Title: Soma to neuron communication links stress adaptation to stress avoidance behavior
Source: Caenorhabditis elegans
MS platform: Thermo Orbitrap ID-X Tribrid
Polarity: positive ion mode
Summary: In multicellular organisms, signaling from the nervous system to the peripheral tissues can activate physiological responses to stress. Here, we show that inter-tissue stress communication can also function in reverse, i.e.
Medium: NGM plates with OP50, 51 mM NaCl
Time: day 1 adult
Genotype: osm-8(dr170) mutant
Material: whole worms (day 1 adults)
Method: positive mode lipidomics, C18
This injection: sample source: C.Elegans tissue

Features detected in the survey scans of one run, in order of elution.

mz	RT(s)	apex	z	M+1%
1002.942	1317	1.0e6	1	74
1239.099	1317	2.8e5	1	94
1253.115	1317	1.8e5	1	95
1016.958	1318	6.5e5	1	73
1042.973	1319	1.8e5	1	90
920.900	1319	1.3e5	1	74
1005.961	1323	2.2e5	1	39
1267.130	1326	1.5e5	1	89
1059.005	1327	1.8e5	1	81
1030.973	1328	5.5e5	1	75
1281.146	1328	1.1e5	1	105
1044.989	1330	4.1e5	1	70
1073.021	1330	1.4e5	1	70
948.932	1330	1.0e5	1	63
1019.977	1332	1.1e5	-	-
1163.052	1333	1.3e5	1	82
1033.993	1334	1.1e5	1	38
1073.021	1341	1.1e5	1	79
1191.083	1346	2.4e5	1	95
1219.115	1359	2.0e5	1	77
888.801	1419	1.8e5	1	54
902.817	1419	1.3e5	1	59
916.833	1419	1.0e5	-	-
874.785	1419	9.8e4	1	49
450.357	1534	1.8e5	-	-
437.345	1555	5.4e5	-	-
473.264	1560	1.4e5	-	-
449.337	1566	6.0e5	1	30
310.235	1566	1.8e5	-	-
443.334	1576	1.1e5	-	-
281.952	1581	3.7e5	-	-
363.955	1581	2.7e5	-	-
597.011	1581	2.3e5	-	-
445.958	1581	1.1e5	-	-
297.989	1581	9.8e4	-	-
280.954	1582	4.9e5	-	-
556.996	1582	4.4e5	-	-
362.957	1582	4.4e5	-	-
271.973	1582	3.4e5	-	-
638.999	1582	3.1e5	-	-
340.234	1582	3.1e5	-	-
296.208	1582	2.9e5	-	-
284.972	1582	2.5e5	-	-
282.950	1582	2.2e5	-	-
262.981	1582	2.2e5	-	-
364.953	1582	1.9e5	-	-
344.985	1582	1.8e5	-	-
444.960	1582	1.5e5	-	-
284.993	1582	1.5e5	-	-
326.219	1582	1.5e5	-	-
517.982	1582	1.3e5	-	-
526.963	1582	1.1e5	-	-
435.979	1582	1.1e5	-	-
282.978	1582	1.0e5	-	-
285.130	1582	1.0e5	-	-
292.960	1584	1.7e5	-	-
269.136	1584	1.1e5	-	-
313.025	1584	1.0e5	-	-
460.269	1585	1.4e5	-	-
473.264	1585	1.3e5	-	-
417.259	1585	9.8e4	-	-
284.870	1588	1.3e5	-	-
306.852	1588	1.2e5	-	-
271.115	1590	1.7e5	-	-
297.130	1595	9.9e4	-	-
